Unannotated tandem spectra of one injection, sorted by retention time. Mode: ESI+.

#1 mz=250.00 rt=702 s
[51.0232, 12]
[53.0388, 18]
[55.0544, 17]
[57.0337, 18]
[59.0493, 100]
[59.0605, 59]
[65.0386, 28]
[67.0542, 16]
[69.9923, 37]
[70.0287, 17]
[71.0491, 14]
[77.0408, 18]
[79.0589, 25]
[81.0771, 18]
[91.0592, 45]
[93.0740, 18]
[95.0533, 26]
[95.0897, 18]
[99.0473, 13]
[105.0458, 12]
[105.0709, 17]
[107.0866, 21]
[109.0646, 16]
[109.1010, 13]
[113.0343, 46]
[115.0541, 23]
[119.0854, 16]
[121.1010, 18]
[123.0802, 16]
[128.0618, 14]
[133.0282, 38]
[135.0802, 12]
[149.0959, 14]
[182.0557, 22]
[200.0662, 29]
[244.0923, 44]

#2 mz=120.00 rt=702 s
[50.0154, 20]
[51.0232, 19]
[53.0025, 14]
[53.0388, 24]
[55.0181, 10]
[55.0545, 56]
[57.0701, 9]
[58.0289, 8]
[58.0653, 46]
[59.0493, 21]
[59.0731, 34]
[60.0445, 59]
[62.9291, 10]
[65.0386, 49]
[67.0543, 100]
[69.0335, 7]
[69.0699, 29]
[77.0408, 8]
[79.0589, 59]
[81.0771, 56]
[91.0593, 80]
[92.0627, 7]
[93.0614, 11]
[93.0740, 16]
[95.0533, 21]
[95.0897, 11]
[96.0724, 14]
[100.0789, 12]
[103.0564, 8]
[105.0458, 15]
[105.0710, 29]
[107.0866, 9]
[108.0818, 95]
[109.1010, 13]
[110.0599, 13]
[118.0861, 26]

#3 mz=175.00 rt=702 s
[51.0232, 11]
[53.0024, 5]
[53.0388, 12]
[55.0545, 63]
[57.0337, 6]
[62.9291, 10]
[63.0230, 7]
[65.0386, 18]
[67.0543, 14]
[69.0699, 7]
[71.0491, 7]
[77.0408, 7]
[79.0589, 13]
[81.0771, 19]
[83.0929, 100]
[84.0954, 6]
[91.0593, 22]
[93.0740, 16]
[95.0533, 12]
[95.0897, 13]
[100.1153, 59]
[105.0458, 7]
[105.0710, 17]
[107.0866, 15]
[109.0647, 7]
[109.1010, 8]
[115.0541, 7]
[118.0861, 5]
[119.0854, 10]
[121.1010, 9]
[123.0804, 6]
[133.1010, 6]
[135.0439, 5]
[136.0214, 8]
[137.0959, 5]
[138.9926, 9]

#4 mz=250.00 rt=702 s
[53.0388, 22]
[55.0545, 19]
[57.0337, 19]
[59.0493, 100]
[59.0605, 64]
[65.0386, 32]
[67.0543, 16]
[69.9923, 46]
[70.0287, 18]
[71.0491, 17]
[77.0408, 25]
[79.0589, 30]
[81.0771, 23]
[91.0593, 55]
[93.0740, 23]
[95.0533, 33]
[95.0897, 20]
[99.0473, 16]
[105.0458, 15]
[105.0710, 22]
[107.0866, 26]
[109.0647, 20]
[109.1011, 16]
[113.0344, 60]
[115.0541, 29]
[119.0854, 19]
[121.1011, 21]
[123.0803, 19]
[128.0618, 16]
[133.0282, 55]
[133.1010, 15]
[135.0802, 15]
[149.0960, 19]
[182.0558, 29]
[200.0662, 38]
[244.0924, 57]

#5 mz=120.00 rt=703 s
[50.0154, 18]
[51.0232, 19]
[53.0025, 13]
[53.0388, 25]
[55.0181, 10]
[55.0545, 65]
[57.0701, 9]
[58.0289, 8]
[58.0653, 41]
[59.0493, 21]
[59.0731, 34]
[60.0445, 60]
[62.9291, 9]
[65.0386, 52]
[67.0543, 99]
[69.0699, 27]
[77.0408, 8]
[79.0589, 62]
[81.0771, 60]
[91.0593, 85]
[93.0614, 13]
[93.0740, 18]
[95.0533, 24]
[95.0897, 12]
[96.0724, 12]
[100.0789, 15]
[103.0565, 8]
[105.0458, 17]
[105.0710, 29]
[107.0866, 7]
[108.0818, 100]
[109.0840, 7]
[109.1011, 11]
[110.0599, 14]
[115.0541, 8]
[118.0861, 26]

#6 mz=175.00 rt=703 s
[51.0232, 12]
[53.0388, 13]
[55.0544, 64]
[57.0337, 6]
[62.9291, 8]
[63.0230, 9]
[65.0386, 19]
[67.0542, 16]
[69.0699, 7]
[71.0491, 9]
[77.0408, 9]
[79.0589, 16]
[81.0771, 21]
[83.0929, 100]
[84.0954, 7]
[91.0592, 26]
[93.0740, 18]
[95.0533, 16]
[95.0897, 16]
[97.0679, 6]
[100.1153, 64]
[105.0458, 8]
[105.0709, 16]
[107.0866, 17]
[109.0647, 9]
[109.1010, 11]
[115.0540, 8]
[117.0697, 6]
[118.0861, 7]
[119.0854, 13]
[121.1010, 10]
[123.0802, 6]
[133.1009, 7]
[135.0438, 8]
[136.0213, 11]
[138.9925, 7]

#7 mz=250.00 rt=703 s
[51.0232, 17]
[53.0388, 24]
[55.0545, 21]
[57.0337, 18]
[59.0493, 100]
[59.0605, 78]
[65.0386, 33]
[67.0542, 21]
[69.9923, 51]
[70.0287, 21]
[71.0491, 16]
[77.0408, 28]
[79.0589, 30]
[81.0771, 22]
[91.0593, 61]
[93.0740, 24]
[95.0533, 35]
[95.0897, 23]
[99.0473, 18]
[105.0458, 17]
[105.0709, 23]
[107.0866, 28]
[109.0647, 20]
[109.1010, 18]
[113.0343, 67]
[115.0541, 32]
[119.0854, 22]
[121.1010, 22]
[123.0802, 19]
[128.0618, 18]
[133.0282, 74]
[133.1010, 16]
[149.0959, 20]
[182.0558, 34]
[200.0662, 41]
[244.0924, 62]

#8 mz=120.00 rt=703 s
[50.0154, 19]
[51.0232, 20]
[53.0025, 12]
[53.0388, 24]
[55.0181, 9]
[55.0545, 55]
[57.0701, 8]
[58.0289, 8]
[58.0653, 47]
[59.0493, 17]
[59.0731, 37]
[60.0445, 58]
[62.9291, 15]
[63.0230, 8]
[65.0386, 47]
[67.0543, 89]
[69.0335, 8]
[69.0699, 26]
[71.0490, 8]
[77.0408, 8]
[79.0589, 59]
[81.0771, 56]
[91.0593, 83]
[93.0614, 16]
[93.0740, 16]
[95.0533, 24]
[95.0897, 12]
[96.0724, 13]
[100.0790, 15]
[105.0458, 16]
[105.0710, 31]
[107.0865, 8]
[108.0818, 100]
[109.1010, 11]
[110.0599, 14]
[118.0861, 31]

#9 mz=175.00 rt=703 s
[51.0232, 11]
[53.0388, 12]
[55.0545, 63]
[62.9291, 8]
[63.0230, 9]
[65.0386, 19]
[67.0543, 17]
[69.0699, 9]
[71.0491, 9]
[77.0408, 9]
[79.0589, 19]
[81.0771, 22]
[83.0929, 100]
[84.0955, 7]
[91.0593, 28]
[93.0740, 20]
[95.0533, 18]
[95.0897, 18]
[97.0680, 7]
[100.1153, 62]
[105.0458, 8]
[105.0710, 21]
[107.0866, 18]
[109.0647, 10]
[109.1011, 11]
[115.0541, 11]
[118.0861, 8]
[119.0854, 13]
[121.1010, 10]
[123.0803, 7]
[131.0854, 7]
[133.1010, 9]
[135.0438, 9]
[136.0214, 13]
[138.9925, 13]
[163.0387, 8]

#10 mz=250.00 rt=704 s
[51.0232, 22]
[53.0388, 26]
[55.0545, 22]
[57.0337, 19]
[59.0493, 100]
[59.0605, 88]
[65.0386, 33]
[67.0543, 21]
[69.9923, 50]
[70.0287, 20]
[71.0491, 18]
[77.0408, 29]
[79.0589, 34]
[81.0771, 23]
[91.0593, 62]
[93.0740, 25]
[95.0533, 32]
[95.0897, 24]
[105.0458, 19]
[105.0710, 24]
[107.0866, 31]
[109.0647, 22]
[109.1010, 22]
[113.0344, 67]
[115.0541, 29]
[119.0854, 20]
[121.1010, 24]
[123.0803, 19]
[128.0618, 17]
[133.0282, 87]
[133.1010, 18]
[137.0959, 17]
[149.0959, 19]
[182.0558, 32]
[200.0662, 41]
[244.0924, 64]

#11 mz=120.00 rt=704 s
[50.0154, 14]
[51.0232, 14]
[53.0025, 11]
[53.0389, 21]
[55.0181, 8]
[55.0545, 54]
[58.0653, 47]
[59.0493, 15]
[59.0731, 32]
[60.0446, 55]
[62.9292, 14]
[65.0386, 46]
[67.0543, 83]
[69.0335, 8]
[69.0699, 24]
[71.0491, 9]
[77.0408, 7]
[79.0589, 53]
[81.0772, 49]
[91.0593, 81]
[93.0615, 21]
[93.0740, 16]
[95.0533, 21]
[95.0897, 12]
[96.0724, 15]
[100.0789, 15]
[103.0565, 8]
[105.0459, 16]
[105.0710, 28]
[107.0740, 7]
[107.0867, 8]
[108.0819, 100]
[109.1011, 9]
[110.0600, 15]
[115.0541, 8]
[118.0861, 28]

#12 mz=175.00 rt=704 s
[51.0232, 14]
[53.0388, 15]
[55.0545, 65]
[62.9291, 11]
[63.0230, 13]
[65.0386, 23]
[67.0543, 20]
[69.0699, 10]
[71.0491, 12]
[77.0408, 11]
[79.0589, 21]
[81.0771, 26]
[83.0929, 100]
[84.0955, 7]
[91.0593, 33]
[93.0740, 22]
[95.0533, 18]
[95.0897, 19]
[97.0680, 7]
[100.1153, 60]
[105.0458, 10]
[105.0710, 23]
[107.0866, 23]
[109.0647, 11]
[109.1011, 13]
[115.0541, 12]
[118.0861, 10]
[119.0854, 16]
[121.1010, 11]
[123.0803, 10]
[133.1010, 9]
[135.0438, 10]
[136.0214, 11]
[137.0959, 7]
[138.9925, 9]
[163.0387, 9]

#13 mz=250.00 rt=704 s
[51.0232, 21]
[53.0388, 25]
[55.0545, 20]
[57.0337, 17]
[59.0493, 100]
[59.0605, 96]
[65.0386, 30]
[67.0543, 20]
[69.9923, 44]
[70.0287, 17]
[71.0491, 17]
[77.0408, 29]
[79.0589, 29]
[81.0771, 24]
[91.0593, 53]
[93.0740, 23]
[95.0533, 32]
[95.0897, 24]
[97.0680, 15]
[105.0458, 17]
[105.0710, 20]
[107.0866, 27]
[109.0647, 19]
[109.1011, 21]
[113.0344, 56]
[115.0541, 27]
[119.0854, 19]
[121.1010, 19]
[123.0803, 18]
[128.0618, 16]
[133.0282, 99]
[133.1010, 19]
[137.0959, 16]
[182.0558, 27]
[200.0662, 34]
[244.0924, 54]

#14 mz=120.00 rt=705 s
[50.0154, 20]
[51.0232, 20]
[53.0025, 11]
[53.0389, 25]
[55.0181, 10]
[55.0545, 50]
[57.0701, 7]
[58.0653, 48]
[59.0493, 13]
[59.0731, 36]
[60.0446, 62]
[62.9292, 10]
[65.0387, 45]
[67.0543, 80]
[69.0335, 9]
[69.0699, 21]
[77.0408, 7]
[79.0589, 54]
[81.0772, 49]
[91.0593, 80]
[92.0627, 8]
[93.0614, 26]
[93.0740, 18]
[95.0533, 23]
[95.0897, 11]
[96.0725, 16]
[100.0790, 12]
[103.0565, 8]
[105.0459, 17]
[105.0710, 27]
[107.0867, 8]
[108.0819, 100]
[109.0841, 8]
[110.0599, 15]
[115.0541, 8]
[118.0861, 28]

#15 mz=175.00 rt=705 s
[51.0232, 12]
[53.0388, 15]
[55.0545, 64]
[62.9291, 13]
[63.0230, 12]
[65.0387, 22]
[67.0543, 18]
[69.0699, 11]
[71.0491, 12]
[77.0408, 10]
[79.0589, 20]
[81.0772, 24]
[83.0929, 100]
[91.0593, 33]
[93.0740, 21]
[95.0533, 18]
[95.0897, 19]
[97.0680, 7]
[100.1154, 58]
[105.0459, 10]
[105.0710, 22]
[107.0866, 19]
[109.0647, 11]
[109.1011, 13]
[115.0541, 10]
[118.0861, 8]
[119.0854, 14]
[121.1011, 11]
[123.0804, 8]
[131.0854, 7]
[133.1010, 9]
[135.0439, 10]
[136.0214, 10]
[138.9926, 16]
[140.9908, 7]
[163.0388, 8]

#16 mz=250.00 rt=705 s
[51.0232, 19]
[53.0389, 19]
[55.0545, 16]
[57.0337, 14]
[59.0493, 92]
[59.0605, 83]
[65.0387, 24]
[67.0543, 17]
[69.9923, 35]
[70.0287, 15]
[71.0491, 12]
[77.0408, 24]
[79.0589, 25]
[81.0772, 18]
[91.0593, 43]
[93.0740, 21]
[95.0533, 25]
[95.0897, 16]
[97.0680, 15]
[105.0458, 14]
[105.0710, 14]
[107.0866, 22]
[109.0647, 16]
[109.1011, 15]
[113.0344, 42]
[115.0541, 22]
[119.0854, 15]
[121.1011, 14]
[123.0803, 13]
[133.0282, 100]
[133.1010, 12]
[137.0960, 13]
[182.0559, 21]
[200.0663, 27]
[206.1173, 16]
[244.0925, 41]

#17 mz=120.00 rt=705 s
[50.0154, 20]
[51.0232, 21]
[53.0025, 12]
[53.0389, 23]
[55.0181, 9]
[55.0545, 53]
[58.0289, 9]
[58.0653, 49]
[59.0494, 14]
[59.0732, 38]
[60.0446, 66]
[62.9292, 11]
[65.0387, 46]
[67.0543, 76]
[69.0335, 8]
[69.0699, 20]
[71.0491, 9]
[79.0590, 56]
[81.0772, 49]
[91.0593, 87]
[93.0615, 32]
[93.0741, 18]
[95.0534, 21]
[95.0898, 12]
[96.0724, 16]
[98.9875, 8]
[100.0790, 15]
[105.0459, 18]
[105.0710, 29]
[107.0866, 9]
[108.0819, 100]
[109.0840, 9]
[109.1011, 8]
[110.0600, 16]
[115.0541, 10]
[118.0862, 30]

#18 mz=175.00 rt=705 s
[51.0232, 14]
[53.0389, 16]
[55.0545, 63]
[62.9292, 11]
[63.0230, 13]
[65.0387, 25]
[67.0543, 20]
[69.0699, 13]
[71.0491, 12]
[77.0408, 12]
[79.0589, 22]
[81.0772, 28]
[83.0929, 100]
[89.0445, 8]
[91.0593, 38]
[93.0740, 26]
[95.0534, 23]
[95.0897, 22]
[100.1154, 59]
[105.0458, 12]
[105.0710, 27]
[107.0866, 23]
[109.0647, 12]
[109.1011, 14]
[115.0541, 16]
[117.0697, 10]
[118.0862, 9]
[119.0855, 18]
[121.1011, 14]
[123.0803, 11]
[131.0854, 8]
[133.1010, 10]
[135.0439, 11]
[136.0215, 8]
[138.9926, 11]
[163.0388, 8]

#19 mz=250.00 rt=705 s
[51.0233, 18]
[53.0389, 14]
[55.0545, 11]
[57.0337, 10]
[59.0493, 79]
[59.0606, 60]
[65.0387, 16]
[67.0543, 12]
[69.0699, 8]
[69.9924, 23]
[70.0288, 9]
[71.0491, 8]
[77.0408, 18]
[79.0589, 16]
[81.0772, 13]
[83.0930, 9]
[91.0593, 26]
[93.0741, 14]
[95.0534, 17]
[95.0897, 12]
[97.0680, 9]
[105.0459, 9]
[105.0710, 10]
[107.0867, 16]
[109.0648, 9]
[109.1011, 10]
[113.0344, 28]
[115.0542, 13]
[119.0855, 9]
[121.1011, 10]
[133.0283, 100]
[133.1011, 8]
[182.0559, 14]
[200.0664, 17]
[206.1174, 15]
[244.0925, 24]

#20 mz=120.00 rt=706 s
[50.0154, 17]
[51.0232, 19]
[53.0025, 10]
[53.0389, 21]
[55.0181, 9]
[55.0545, 45]
[57.0701, 8]
[58.0653, 42]
[59.0493, 11]
[59.0731, 33]
[60.0446, 56]
[62.9291, 11]
[65.0386, 40]
[67.0543, 60]
[69.0335, 7]
[69.0699, 19]
[71.0491, 8]
[77.0408, 7]
[79.0589, 51]
[81.0772, 42]
[86.0668, 10]
[91.0593, 76]
[93.0614, 36]
[93.0740, 16]
[95.0533, 21]
[95.0897, 12]
[96.0724, 17]
[100.0790, 13]
[103.0564, 7]
[105.0458, 17]
[105.0710, 28]
[107.0866, 8]
[108.0819, 100]
[110.0599, 14]
[115.0541, 12]
[118.0861, 25]

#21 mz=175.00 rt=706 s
[51.0232, 19]
[53.0388, 20]
[55.0181, 9]
[55.0545, 73]
[62.9291, 17]
[63.0230, 13]
[65.0386, 32]
[67.0543, 25]
[69.0699, 15]
[71.0491, 14]
[77.0408, 15]
[79.0589, 26]
[81.0771, 34]
[83.0929, 100]
[89.0445, 9]
[91.0593, 43]
[93.0740, 29]
[95.0533, 25]
[95.0897, 25]
[97.0680, 9]
[100.1153, 62]
[105.0458, 13]
[105.0710, 27]
[107.0866, 29]
[109.0647, 15]
[109.1011, 18]
[115.0541, 16]
[117.0697, 11]
[118.0861, 9]
[119.0854, 19]
[121.1011, 16]
[123.0802, 12]
[131.0853, 9]
[133.1010, 11]
[135.0439, 13]
[138.9926, 12]

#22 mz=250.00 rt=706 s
[51.0232, 14]
[53.0389, 8]
[55.0545, 5]
[57.0337, 5]
[59.0493, 40]
[59.0605, 31]
[65.0387, 7]
[67.0543, 5]
[69.9923, 10]
[70.0287, 4]
[77.0408, 13]
[79.0589, 7]
[81.0772, 6]
[85.0350, 4]
[91.0593, 13]
[93.0740, 6]
[95.0533, 10]
[95.0897, 6]
[105.0346, 5]
[105.0458, 6]
[105.0710, 5]
[107.0866, 7]
[109.0647, 5]
[109.1011, 5]
[113.0344, 13]
[115.0541, 6]
[119.0855, 4]
[121.1011, 5]
[123.0803, 5]
[133.0282, 100]
[134.0316, 8]
[149.0960, 4]
[182.0558, 7]
[200.0663, 9]
[206.1173, 14]
[244.0925, 12]

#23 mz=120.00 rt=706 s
[50.0154, 20]
[51.0232, 19]
[53.0025, 12]
[53.0389, 22]
[55.0181, 8]
[55.0545, 49]
[57.0701, 8]
[58.0289, 8]
[58.0653, 39]
[59.0494, 12]
[59.0731, 30]
[60.0446, 57]
[62.9292, 11]
[63.0231, 8]
[65.0387, 41]
[67.0543, 63]
[69.0335, 8]
[69.0699, 18]
[77.0408, 9]
[79.0589, 51]
[81.0772, 46]
[86.0668, 10]
[91.0593, 77]
[93.0614, 42]
[93.0740, 17]
[95.0533, 22]
[95.0897, 11]
[96.0724, 17]
[100.0790, 17]
[105.0458, 18]
[105.0710, 28]
[108.0819, 100]
[109.0840, 8]
[110.0600, 12]
[115.0541, 12]
[118.0861, 25]

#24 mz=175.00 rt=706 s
[51.0232, 20]
[53.0389, 20]
[55.0545, 66]
[62.9292, 11]
[63.0230, 13]
[65.0387, 31]
[67.0543, 24]
[69.0699, 16]
[71.0491, 12]
[77.0408, 15]
[79.0589, 28]
[81.0771, 35]
[83.0566, 10]
[83.0929, 100]
[91.0593, 45]
[93.0740, 30]
[95.0533, 25]
[95.0897, 26]
[97.0680, 10]
[100.1154, 56]
[105.0459, 11]
[105.0710, 30]
[107.0866, 29]
[109.0647, 14]
[109.1011, 18]
[115.0541, 18]
[117.0697, 12]
[118.0861, 11]
[119.0854, 18]
[121.1011, 16]
[123.0803, 13]
[131.0854, 10]
[133.1010, 11]
[135.0439, 14]
[137.0960, 10]
[138.9926, 19]

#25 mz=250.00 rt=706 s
[50.0154, 3]
[51.0232, 13]
[53.0389, 5]
[59.0493, 22]
[59.0605, 18]
[65.0387, 4]
[69.9923, 5]
[77.0408, 11]
[79.0589, 4]
[81.0772, 3]
[91.0593, 6]
[93.0740, 3]
[95.0534, 6]
[95.0897, 3]
[105.0346, 6]
[105.0458, 4]
[107.0866, 4]
[113.0344, 7]
[115.0541, 3]
[133.0282, 100]
[134.0316, 9]
[165.0545, 4]
[182.0559, 4]
[200.0663, 5]
[206.1174, 15]
[244.0925, 7]

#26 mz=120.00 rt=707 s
[50.0154, 21]
[51.0232, 24]
[53.0024, 11]
[53.0389, 24]
[55.0181, 9]
[55.0545, 53]
[57.0701, 13]
[58.0289, 8]
[58.0653, 43]
[59.0493, 11]
[59.0731, 33]
[60.0446, 65]
[62.9292, 10]
[65.0386, 41]
[67.0543, 62]
[69.0335, 9]
[69.0699, 19]
[71.0491, 8]
[79.0589, 50]
[81.0771, 43]
[86.0667, 11]
[91.0593, 78]
[93.0614, 45]
[93.0740, 16]
[95.0534, 21]
[95.0897, 13]
[96.0724, 17]
[100.0789, 15]
[103.0564, 8]
[105.0458, 17]
[105.0710, 28]
[108.0819, 100]
[109.0840, 8]
[110.0599, 14]
[115.0541, 13]
[118.0861, 24]

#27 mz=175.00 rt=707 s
[51.0232, 24]
[53.0389, 22]
[55.0545, 77]
[63.0230, 14]
[65.0386, 37]
[67.0543, 31]
[69.0699, 18]
[71.0491, 15]
[77.0408, 18]
[79.0589, 33]
[81.0771, 44]
[83.0929, 100]
[91.0593, 54]
[93.0740, 33]
[95.0533, 30]
[95.0897, 30]
[97.0680, 13]
[100.1154, 61]
[105.0458, 15]
[105.0710, 37]
[107.0866, 30]
[109.0647, 18]
[109.1011, 22]
[111.0803, 12]
[115.0541, 22]
[117.0697, 14]
[119.0854, 24]
[121.1011, 23]
[123.0803, 17]
[131.0854, 11]
[133.1010, 14]
[135.0439, 15]
[137.0959, 12]
[138.9926, 14]
[147.0915, 12]
[156.0877, 13]

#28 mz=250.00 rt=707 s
[50.0154, 3]
[51.0232, 12]
[53.0389, 4]
[59.0493, 10]
[59.0606, 10]
[69.9923, 3]
[77.0408, 9]
[79.0589, 3]
[91.0593, 4]
[95.0533, 6]
[105.0346, 5]
[105.0458, 3]
[113.0344, 5]
[133.0282, 100]
[134.0316, 9]
[165.0545, 3]
[200.0663, 3]
[206.1173, 15]
[244.0925, 5]

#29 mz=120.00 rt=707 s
[50.0154, 20]
[51.0232, 20]
[53.0025, 11]
[53.0389, 22]
[55.0181, 8]
[55.0545, 47]
[57.0701, 13]
[58.0289, 9]
[58.0653, 44]
[59.0493, 11]
[59.0731, 34]
[60.0446, 60]
[62.9292, 9]
[65.0386, 41]
[67.0543, 59]
[69.0699, 15]
[77.0408, 8]
[79.0589, 48]
[81.0772, 39]
[86.0668, 8]
[91.0593, 77]
[93.0614, 53]
[93.0740, 14]
[95.0533, 24]
[95.0897, 11]
[96.0724, 18]
[100.0790, 15]
[103.0565, 8]
[105.0458, 17]
[105.0710, 29]
[106.0663, 11]
[108.0819, 100]
[110.0599, 14]
[115.0541, 14]
[117.0696, 8]
[118.0861, 30]

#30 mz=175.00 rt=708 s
[51.0232, 20]
[53.0389, 22]
[55.0545, 72]
[62.9292, 20]
[63.0231, 13]
[65.0387, 36]
[67.0543, 30]
[69.0699, 22]
[71.0491, 13]
[77.0408, 18]
[79.0589, 33]
[81.0772, 47]
[83.0929, 100]
[91.0593, 55]
[93.0740, 35]
[95.0534, 28]
[95.0897, 34]
[97.0680, 13]
[100.1154, 56]
[105.0459, 14]
[105.0710, 40]
[107.0866, 35]
[109.0648, 19]
[109.1011, 25]
[115.0541, 20]
[118.0861, 13]
[119.0854, 27]
[121.1011, 25]
[123.0803, 18]
[123.1167, 13]
[133.1010, 15]
[135.0439, 14]
[137.0960, 16]
[138.9926, 15]
[147.0915, 16]
[156.0878, 17]

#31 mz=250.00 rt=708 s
[50.0154, 3]
[51.0232, 13]
[53.0388, 4]
[59.0493, 7]
[59.0606, 9]
[77.0408, 10]
[91.0593, 4]
[95.0533, 5]
[105.0346, 5]
[105.0458, 3]
[113.0344, 4]
[133.0282, 100]
[134.0315, 9]
[153.1020, 5]
[165.0545, 3]
[206.1173, 15]
[244.0924, 4]

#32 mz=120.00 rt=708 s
[50.0154, 20]
[51.0232, 24]
[53.0025, 12]
[53.0388, 24]
[55.0181, 8]
[55.0545, 45]
[57.0701, 16]
[58.0289, 8]
[58.0653, 50]
[59.0493, 9]
[59.0731, 38]
[60.0446, 63]
[62.9292, 11]
[65.0387, 42]
[67.0543, 59]
[69.0699, 16]
[71.0491, 8]
[77.0408, 11]
[79.0589, 49]
[81.0771, 39]
[91.0593, 76]
[93.0614, 56]
[93.0740, 15]
[95.0533, 25]
[95.0897, 12]
[96.0724, 20]
[100.0790, 16]
[103.0564, 9]
[105.0458, 18]
[105.0710, 28]
[106.0662, 10]
[108.0818, 100]
[110.0599, 14]
[115.0541, 13]
[117.0697, 8]
[118.0861, 31]

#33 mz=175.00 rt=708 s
[51.0232, 24]
[53.0388, 25]
[55.0545, 78]
[62.9291, 14]
[63.0230, 15]
[65.0386, 40]
[67.0543, 35]
[68.0495, 21]
[69.0699, 24]
[71.0491, 16]
[77.0408, 22]
[79.0589, 36]
[81.0771, 50]
[83.0929, 100]
[91.0593, 61]
[93.0740, 36]
[95.0533, 31]
[95.0897, 37]
[97.0680, 15]
[100.1153, 56]
[105.0458, 16]
[105.0710, 39]
[107.0866, 33]
[109.0647, 18]
[109.1011, 27]
[115.0541, 23]
[117.0697, 16]
[119.0854, 27]
[121.1010, 31]
[123.0803, 18]
[133.1010, 15]
[135.0439, 15]
[137.0959, 17]
[138.9925, 14]
[147.0914, 17]
[156.0877, 21]

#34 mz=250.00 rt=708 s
[50.0154, 4]
[51.0232, 16]
[53.0389, 4]
[59.0493, 6]
[59.0606, 9]
[69.9923, 3]
[77.0408, 10]
[91.0593, 4]
[95.0534, 5]
[105.0346, 5]
[105.0458, 3]
[113.0344, 4]
[113.0708, 4]
[133.0282, 100]
[134.0316, 9]
[153.1021, 9]
[165.0545, 3]
[206.1173, 15]
[244.0924, 4]

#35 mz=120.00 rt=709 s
[50.0154, 23]
[51.0232, 24]
[53.0025, 12]
[53.0389, 22]
[55.0181, 9]
[55.0545, 46]
[57.0701, 17]
[58.0653, 46]
[59.0732, 32]
[60.0446, 58]
[62.9292, 9]
[63.0231, 8]
[65.0387, 38]
[67.0543, 51]
[69.0335, 9]
[69.0699, 15]
[77.0409, 8]
[79.0589, 49]
[81.0772, 38]
[86.0668, 7]
[91.0593, 73]
[93.0615, 54]
[93.0740, 14]
[95.0534, 24]
[95.0897, 13]
[96.0725, 17]
[100.0790, 17]
[103.0564, 8]
[105.0459, 18]
[105.0710, 25]
[106.0662, 12]
[108.0819, 100]
[110.0599, 13]
[115.0541, 10]
[117.0699, 8]
[118.0862, 25]

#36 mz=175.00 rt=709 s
[51.0232, 25]
[53.0389, 26]
[55.0545, 75]
[62.9292, 17]
[63.0230, 14]
[65.0387, 37]
[67.0543, 32]
[68.0495, 30]
[69.0699, 23]
[71.0491, 16]
[77.0408, 21]
[79.0589, 40]
[81.0772, 52]
[83.0929, 100]
[91.0593, 57]
[93.0740, 40]
[95.0533, 32]
[95.0897, 35]
[97.0680, 16]
[100.1154, 60]
[105.0459, 16]
[105.0710, 40]
[107.0866, 37]
[109.0647, 23]
[109.1011, 27]
[115.0541, 24]
[117.0698, 16]
[118.0862, 15]
[119.0854, 27]
[121.1011, 28]
[123.0803, 18]
[133.1010, 16]
[137.0960, 17]
[138.9925, 26]
[147.0915, 20]
[156.0877, 19]

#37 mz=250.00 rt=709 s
[50.0154, 3]
[51.0232, 14]
[53.0389, 4]
[59.0493, 6]
[59.0606, 9]
[68.0495, 3]
[69.9923, 3]
[70.0651, 5]
[77.0408, 9]
[91.0593, 4]
[95.0533, 5]
[105.0346, 5]
[105.0458, 3]
[110.0963, 3]
[113.0344, 5]
[113.0708, 6]
[133.0282, 100]
[134.0315, 9]
[153.1020, 15]
[206.1173, 14]
[244.0925, 4]

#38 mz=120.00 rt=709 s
[50.0154, 23]
[51.0232, 26]
[53.0025, 11]
[53.0389, 28]
[55.0181, 11]
[55.0545, 50]
[57.0701, 20]
[58.0289, 8]
[58.0653, 52]
[59.0731, 38]
[60.0446, 70]
[62.9292, 10]
[65.0387, 41]
[67.0543, 59]
[69.0335, 8]
[69.0699, 16]
[71.0491, 9]
[77.0408, 9]
[79.0589, 51]
[81.0772, 39]
[91.0593, 79]
[93.0615, 60]
[93.0740, 18]
[95.0533, 27]
[95.0897, 10]
[96.0725, 19]
[100.0790, 14]
[103.0565, 9]
[105.0459, 18]
[105.0710, 30]
[106.0663, 12]
[108.0819, 100]
[109.0841, 8]
[110.0599, 14]
[115.0541, 11]
[118.0861, 29]

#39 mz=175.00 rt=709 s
[51.0232, 26]
[53.0389, 28]
[55.0545, 76]
[62.9291, 16]
[63.0230, 14]
[65.0386, 42]
[67.0543, 37]
[68.0495, 34]
[69.0699, 24]
[71.0491, 19]
[77.0408, 24]
[79.0589, 38]
[81.0771, 58]
[83.0929, 100]
[91.0593, 60]
[93.0740, 41]
[95.0533, 36]
[95.0897, 41]
[97.0680, 14]
[100.1154, 56]
[105.0458, 18]
[105.0710, 47]
[107.0866, 40]
[109.0647, 22]
[109.1011, 28]
[115.0541, 23]
[117.0698, 19]
[118.0861, 16]
[119.0854, 30]
[121.1011, 31]
[123.0803, 19]
[133.1010, 18]
[137.0959, 17]
[138.9925, 15]
[147.0915, 21]
[156.0876, 15]

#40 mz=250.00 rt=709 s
[50.0154, 3]
[51.0232, 14]
[53.0389, 4]
[59.0493, 8]
[59.0606, 11]
[68.0495, 4]
[69.9923, 4]
[70.0651, 6]
[77.0408, 10]
[79.0589, 3]
[91.0593, 5]
[95.0533, 5]
[105.0346, 5]
[105.0459, 4]
[110.0963, 4]
[113.0344, 5]
[113.0708, 9]
[133.0283, 100]
[134.0316, 9]
[153.1021, 20]
[165.0545, 3]
[200.0662, 3]
[206.1174, 15]
[244.0925, 5]

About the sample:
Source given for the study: Air samples (PM2.5)
Acquired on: Q Exactive HF-X
Preparation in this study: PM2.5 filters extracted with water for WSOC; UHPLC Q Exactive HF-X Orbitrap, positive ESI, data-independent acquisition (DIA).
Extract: water (water-soluble organic compounds)
Material: PM2.5 air particulate
Title: MCOH LC-Orbitrap HRMS ESI+ WSOC Dataset
Keywords: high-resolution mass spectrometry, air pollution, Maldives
